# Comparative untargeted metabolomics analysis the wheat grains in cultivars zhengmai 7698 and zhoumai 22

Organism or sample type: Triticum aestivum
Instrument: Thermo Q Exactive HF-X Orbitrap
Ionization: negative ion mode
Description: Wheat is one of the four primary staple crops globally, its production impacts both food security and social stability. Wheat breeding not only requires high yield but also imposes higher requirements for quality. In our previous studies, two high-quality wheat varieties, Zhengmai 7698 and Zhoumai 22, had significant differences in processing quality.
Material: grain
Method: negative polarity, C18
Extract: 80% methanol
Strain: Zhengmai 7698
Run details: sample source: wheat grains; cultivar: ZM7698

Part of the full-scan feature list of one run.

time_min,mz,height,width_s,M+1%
2.24,448.9931,1.7e6,8,14
2.24,435.9584,1.6e6,8,-
2.24,420.9924,1.0e6,7,-
2.25,191.0293,3.8e6,9,7
2.25,191.0405,1.8e6,4,-
2.25,217.0351,1.4e6,15,-
2.25,232.9881,1.3e6,15,-
2.26,190.9958,1.6e6,3,-
2.27,191.0096,4.4e6,10,-
2.27,191.0700,2.3e6,3,8
2.27,190.9734,2.2e6,5,-
2.29,141.0184,1.6e6,3,-
2.31,288.1204,1.2e6,11,-
2.32,160.0608,2.2e6,30,8
2.32,177.0762,1.1e6,22,-
2.37,133.0496,3.1e6,29,7
2.37,116.9275,2.6e6,131,-
2.37,141.0184,1.7e6,5,-
2.37,145.0133,1.2e6,14,-
2.38,162.8384,7.3e6,5,-
2.38,196.0222,1.9e6,10,-
2.39,130.0500,2.9e6,28,6
2.39,168.0660,1.3e6,8,-
2.40,151.0254,2.0e6,9,6
2.44,330.1198,1.4e6,10,18
2.44,172.0609,1.2e6,17,-
2.45,281.0362,2.2e6,11,10
2.45,289.0681,2.9e6,12,11
2.47,279.0392,6.8e6,11,12
2.47,123.0077,1.0e6,195,-
2.57,611.1457,2.4e6,10,27
2.57,244.9616,1.0e6,17,-
2.59,182.9906,5.4e6,16,-
2.59,252.9967,1.2e6,12,-
2.61,172.9617,1.1e6,16,-
2.72,132.8669,4.1e6,19,-
2.74,223.0281,1.2e6,29,-
2.78,170.0453,1.6e6,23,8
2.80,260.0236,1.2e6,11,10
2.81,206.9884,1.7e6,20,7
2.84,185.0063,1.9e6,26,6
2.90,180.0661,6.1e6,15,-
2.90,248.0542,2.7e6,14,10
2.92,141.0185,1.6e6,19,-
2.94,132.8669,3.8e6,5,-
2.95,134.0463,3.3e6,54,-
2.98,132.8669,4.2e6,2,-
3.00,158.9778,2.5e6,117,-
3.02,141.0184,1.7e6,11,-
3.04,132.8669,4.4e6,3,-
3.06,256.9553,1.2e6,126,-
3.08,134.8644,4.9e6,52,-
3.08,132.8669,4.6e6,9,-
3.16,178.9772,3.0e6,178,-
3.17,141.0184,1.6e6,3,-
3.18,134.0463,4.5e6,12,-
3.20,132.8669,4.5e6,2,-
3.22,134.0463,4.5e6,2,-
3.27,173.0449,4.0e6,36,-
3.28,134.8644,4.7e6,28,-
3.28,137.0235,3.2e6,6,-
3.28,141.0184,1.7e6,8,-
3.31,134.0463,5.0e6,6,-
3.34,132.8669,4.4e6,3,-
3.37,134.0462,6.0e6,3,-
3.37,137.0235,3.1e6,4,-
3.37,141.0184,1.7e6,3,-
3.40,141.0184,1.7e6,2,-
3.42,134.0463,7.1e6,3,-
3.42,227.0672,1.3e6,17,11
3.46,263.0442,1.0e6,15,-
3.52,137.0235,3.2e6,6,-
3.52,141.0184,1.7e6,7,-
3.52,210.0381,1.0e6,43,10
3.53,312.0953,6.1e6,18,11
3.53,302.0664,4.4e6,18,-
3.53,304.0634,1.4e6,18,13
3.53,266.0897,1.2e6,24,13
3.54,130.0864,1.4e6,71,-
3.58,137.0235,3.1e6,4,-
3.60,132.8669,4.1e6,10,-
3.60,143.0341,2.7e6,37,-
3.62,295.1037,4.4e6,21,12
3.62,132.8669,4.3e6,3,-
3.63,137.0235,3.1e6,6,-
3.64,143.0341,2.9e6,9,6
3.68,132.8669,4.4e6,2,-
3.71,141.0184,1.6e6,2,-
3.75,205.0351,3.2e6,21,-
3.77,231.9316,1.1e6,201,-
3.80,141.0185,1.6e6,5,-
3.83,137.0235,3.1e6,10,-
3.84,141.0184,1.7e6,4,-
3.85,206.9724,2.1e6,188,-
3.90,141.0185,1.7e6,3,-
3.93,134.8645,4.7e6,5,-
3.96,132.8669,4.5e6,10,-
4.00,134.8644,4.9e6,2,-
4.00,132.8669,4.8e6,2,-
4.00,141.0184,1.6e6,1,-
4.02,136.8620,1.5e6,139,-
4.03,116.9275,2.7e6,33,-
4.03,134.8644,5.2e6,2,-
4.03,132.8669,4.9e6,8,-
4.03,207.9309,2.2e6,149,-
4.04,141.0184,1.6e6,5,-
4.10,134.8644,5.0e6,6,-
4.11,141.0184,1.5e6,2,-
4.13,282.0847,4.6e6,15,11
4.14,137.0235,3.1e6,9,-
4.15,267.0735,1.1e6,21,-
4.17,137.0235,3.1e6,3,-
4.18,141.0184,1.6e6,3,-
4.22,141.0184,1.6e6,4,-
4.23,138.0551,2.2e6,20,-
4.26,134.8644,5.0e6,4,-
4.26,132.8669,4.6e6,6,-
4.26,137.0235,3.1e6,7,-
4.29,182.0453,7.6e6,22,9
4.29,138.0551,2.4e6,4,8
4.32,141.0184,1.5e6,3,-
4.34,162.9817,1.1e6,33,-
4.36,141.0184,1.5e6,1,-
4.40,137.0235,3.2e6,6,-
4.40,141.0184,1.5e6,4,-
4.43,114.9506,1.1e6,179,-
4.44,158.9778,2.6e6,90,-
4.45,198.9360,5.4e6,179,-
4.52,141.0184,1.4e6,3,-
4.58,235.9261,4.1e6,170,-
4.58,164.9266,1.4e6,146,-
4.59,137.0235,3.3e6,9,-
4.59,146.9603,1.7e6,163,-
4.60,344.0989,1.0e6,6,13
4.62,144.0657,3.6e6,9,-
4.62,411.0606,3.1e6,6,16
4.62,334.0771,1.7e6,5,-
4.64,141.0184,1.4e6,13,-
4.65,157.0109,1.9e6,19,-
4.66,205.0350,1.8e6,8,7
4.68,144.0446,4.9e6,4,-
4.68,142.0500,3.1e6,8,8
4.68,116.9275,2.7e6,34,-
4.68,153.0186,1.7e6,126,-
4.68,207.0771,1.5e6,5,10
4.68,325.1075,1.5e6,5,13
4.68,197.0452,1.2e6,10,-
4.69,137.0234,4.2e6,21,8
4.69,641.1940,3.5e6,5,30
4.69,241.0353,2.9e6,6,11
4.69,631.1654,1.9e6,5,31
4.69,257.0780,1.8e6,7,11
4.69,263.0175,1.5e6,5,11
4.69,153.0549,1.5e6,6,-
4.69,353.1091,1.1e6,5,15
4.70,144.0657,6.2e6,7,7
4.71,147.0653,3.7e6,10,8
4.73,350.0882,6.0e6,5,17
4.73,306.0984,1.7e6,5,27
4.73,418.0759,1.4e6,4,18
4.74,309.1196,2.8e6,6,16
4.74,204.0873,2.7e6,6,-
4.74,128.0343,1.8e6,29,-
4.74,855.2397,1.4e6,6,38
4.74,333.0808,1.1e6,11,-
4.75,833.2583,2.9e6,6,35
4.75,773.2714,1.3e6,4,-
4.76,283.0684,8.2e6,5,11
4.76,679.1180,3.7e6,5,28
4.76,715.2298,3.7e6,5,38
4.76,755.1579,3.2e6,5,27
4.76,688.1948,2.7e6,5,29
4.76,624.9077,2.4e6,6,29
4.76,723.1659,2.0e6,3,27
4.76,777.1401,2.0e6,6,31
4.76,976.2953,1.1e6,4,-
4.76,737.2144,1.0e6,5,-
4.77,331.0671,7.8e6,5,13
4.77,709.1525,7.4e6,5,27
4.77,267.0734,6.4e6,5,14
4.77,265.0929,6.3e6,6,13
4.77,683.1575,5.1e6,6,30
4.77,891.2991,2.8e6,3,32
4.77,151.0252,2.7e6,4,-
4.77,724.1166,2.7e6,5,38
4.77,383.1195,1.7e6,5,-
4.77,156.2992,1.5e6,5,-
4.77,729.1638,1.4e6,6,35
4.77,807.1818,1.3e6,5,-
4.77,221.5636,1.2e6,6,-
4.77,741.2464,1.2e6,5,46
4.77,799.2526,1.2e6,6,30
4.77,425.1302,1.2e6,6,-
4.77,156.3034,1.2e6,5,-
4.77,467.1406,1.1e6,5,-
4.77,537.1825,1.0e6,5,-
4.78,715.1680,2.2e6,7,34
4.78,128.9586,2.1e6,205,-
4.78,626.1420,1.5e6,6,-
4.79,131.0339,2.9e6,11,-
